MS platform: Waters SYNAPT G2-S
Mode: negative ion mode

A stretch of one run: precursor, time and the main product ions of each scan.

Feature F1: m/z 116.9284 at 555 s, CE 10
10-30%: m/z 99.9250
>70%: m/z 116.9276

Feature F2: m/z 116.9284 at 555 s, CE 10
10-30%: m/z 109.0133
30-70%: m/z 64.0049 / 108.9761 / 58.9115 / 101.0956
>70%: m/z 116.9296

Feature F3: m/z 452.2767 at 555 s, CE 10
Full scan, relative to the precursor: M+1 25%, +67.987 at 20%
10-30%: m/z 225.8723 / 257.2377 / 278.8427 / 255.2404 / 248.8076 / 392.7969 / 253.8444 / 409.8150 / 220.8407 / 450.0837 / 452.2706
30-70%: m/z 256.2502
>70%: m/z 452.2826 / 255.2329

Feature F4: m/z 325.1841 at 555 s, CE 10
10-30%: m/z 225.0588 / 176.8571
>70%: m/z 325.1823

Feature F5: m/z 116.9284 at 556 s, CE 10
10-30%: m/z 99.9241
>70%: m/z 116.9276

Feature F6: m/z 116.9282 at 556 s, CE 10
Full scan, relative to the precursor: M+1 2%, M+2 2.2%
30-70%: m/z 61.0278 / 53.9529 / 109.0154 / 58.0810 / 99.9528 / 71.0581
>70%: m/z 92.9047 / 61.9330 / 99.9255 / 107.0972 / 116.9266 / 100.9265

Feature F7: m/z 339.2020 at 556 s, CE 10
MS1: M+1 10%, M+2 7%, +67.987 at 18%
<10%: m/z 283.2559
10-30%: m/z 183.0793 / 277.8672 / 224.8459 / 186.9886 / 206.8689
30-70%: m/z 183.0140
>70%: m/z 339.1997

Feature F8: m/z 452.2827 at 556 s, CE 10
10-30%: m/z 122.9362 / 174.8616 / 217.0397 / 388.8347 / 409.8076
>70%: m/z 452.2774 / 255.2296

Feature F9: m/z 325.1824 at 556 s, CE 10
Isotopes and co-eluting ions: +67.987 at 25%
10-30%: m/z 183.0125 / 130.9701
>70%: m/z 325.1829

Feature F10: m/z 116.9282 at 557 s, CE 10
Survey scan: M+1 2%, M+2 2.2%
30-70%: m/z 99.9255
>70%: m/z 116.9291

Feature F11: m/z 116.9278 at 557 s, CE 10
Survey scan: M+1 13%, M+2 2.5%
10-30%: m/z 83.0882 / 98.0406
30-70%: m/z 99.9257 / 107.8990 / 95.9252
>70%: m/z 116.9294

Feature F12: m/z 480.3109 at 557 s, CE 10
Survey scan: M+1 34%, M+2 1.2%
10-30%: m/z 210.2093
30-70%: m/z 480.3084 / 224.0663 / 287.8572 / 319.0148 / 182.8426 / 210.8576
>70%: m/z 255.2324 / 255.2391 / 256.2354

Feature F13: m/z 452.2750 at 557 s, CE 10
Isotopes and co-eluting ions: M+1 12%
10-30%: m/z 366.7958 / 237.1636
30-70%: m/z 229.0036 / 255.2417 / 315.8990 / 255.2359 / 425.4944
>70%: m/z 452.2722

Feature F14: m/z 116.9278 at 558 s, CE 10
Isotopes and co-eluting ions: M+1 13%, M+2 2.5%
30-70%: m/z 100.9282 / 99.9245
>70%: m/z 116.9312

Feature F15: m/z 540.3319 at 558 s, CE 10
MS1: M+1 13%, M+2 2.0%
10-30%: m/z 299.2528 / 168.9996 / 260.8365 / 441.2590 / 255.2285 / 488.7645 / 376.4567 / 458.7899 / 406.3273
30-70%: m/z 255.2337 / 540.3360 / 461.3000 / 155.8272
>70%: m/z 480.3137

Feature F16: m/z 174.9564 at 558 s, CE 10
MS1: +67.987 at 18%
30-70%: m/z 104.9662 / 155.3952
>70%: m/z 87.6004

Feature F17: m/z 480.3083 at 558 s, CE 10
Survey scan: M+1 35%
10-30%: m/z 239.8915 / 480.3095 / 440.4140 / 279.9237 / 171.0097 / 127.9564
>70%: m/z 255.2313

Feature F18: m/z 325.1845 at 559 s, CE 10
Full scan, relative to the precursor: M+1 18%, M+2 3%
30-70%: m/z 146.9213 / 240.8983
>70%: m/z 278.9170 / 263.2445 / 150.9563 / 291.2124

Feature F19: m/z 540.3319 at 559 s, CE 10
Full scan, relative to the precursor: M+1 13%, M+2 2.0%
<10%: m/z 256.2351
10-30%: m/z 393.3954 / 231.0509 / 481.3304 / 262.1166 / 349.0846 / 276.7195 / 255.2458
30-70%: m/z 255.2348 / 481.3048 / 138.8907
>70%: m/z 480.3101 / 481.3148 / 540.3323

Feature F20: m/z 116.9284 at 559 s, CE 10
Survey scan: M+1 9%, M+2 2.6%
10-30%: m/z 59.0259
30-70%: m/z 96.0525 / 99.9255 / 113.0247 / 90.9979 / 79.0229 / 110.1362
>70%: m/z 95.0848

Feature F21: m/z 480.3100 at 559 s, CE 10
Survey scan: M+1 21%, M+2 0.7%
<10%: m/z 296.9908 / 53.0575
10-30%: m/z 283.8401 / 344.8267 / 464.7571 / 257.0756 / 256.2368
30-70%: m/z 255.2391
>70%: m/z 255.2315 / 480.3098

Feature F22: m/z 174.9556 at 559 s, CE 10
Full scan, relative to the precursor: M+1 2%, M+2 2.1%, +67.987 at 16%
10-30%: m/z 76.5486
30-70%: m/z 130.9629 / 86.9749
>70%: m/z 130.9675

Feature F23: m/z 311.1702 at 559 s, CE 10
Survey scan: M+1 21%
10-30%: m/z 155.9883 / 182.1568 / 230.0886 / 294.7727
>70%: m/z 311.1687

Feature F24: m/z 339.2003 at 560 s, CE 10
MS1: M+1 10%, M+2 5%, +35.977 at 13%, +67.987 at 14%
<10%: m/z 171.9459 / 270.8643
10-30%: m/z 183.0125 / 129.9398
>70%: m/z 339.1986

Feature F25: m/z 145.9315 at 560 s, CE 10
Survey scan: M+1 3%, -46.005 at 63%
>70%: m/z 122.2897 / 107.5512

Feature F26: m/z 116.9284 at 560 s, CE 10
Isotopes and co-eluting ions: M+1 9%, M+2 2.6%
<10%: m/z 99.9234 / 98.1049
10-30%: m/z 99.9283 / 100.9262
>70%: m/z 116.9281

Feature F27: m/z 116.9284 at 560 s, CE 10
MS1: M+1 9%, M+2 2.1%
<10%: m/z 66.8974 / 100.8823
10-30%: m/z 99.9257 / 81.0707 / 72.0333
>70%: m/z 116.9291

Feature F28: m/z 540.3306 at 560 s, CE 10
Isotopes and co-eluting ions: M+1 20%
10-30%: m/z 443.0551 / 265.8277 / 494.8046 / 172.0386
30-70%: m/z 482.3142 / 441.7585
>70%: m/z 480.3089 / 391.1815

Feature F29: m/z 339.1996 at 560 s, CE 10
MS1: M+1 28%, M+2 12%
10-30%: m/z 323.8031 / 256.2349 / 146.9233
30-70%: m/z 183.0135
>70%: m/z 339.2021

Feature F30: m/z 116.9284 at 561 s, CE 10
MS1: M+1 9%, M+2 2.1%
<10%: m/z 99.9309
30-70%: m/z 99.9249
>70%: m/z 116.9285
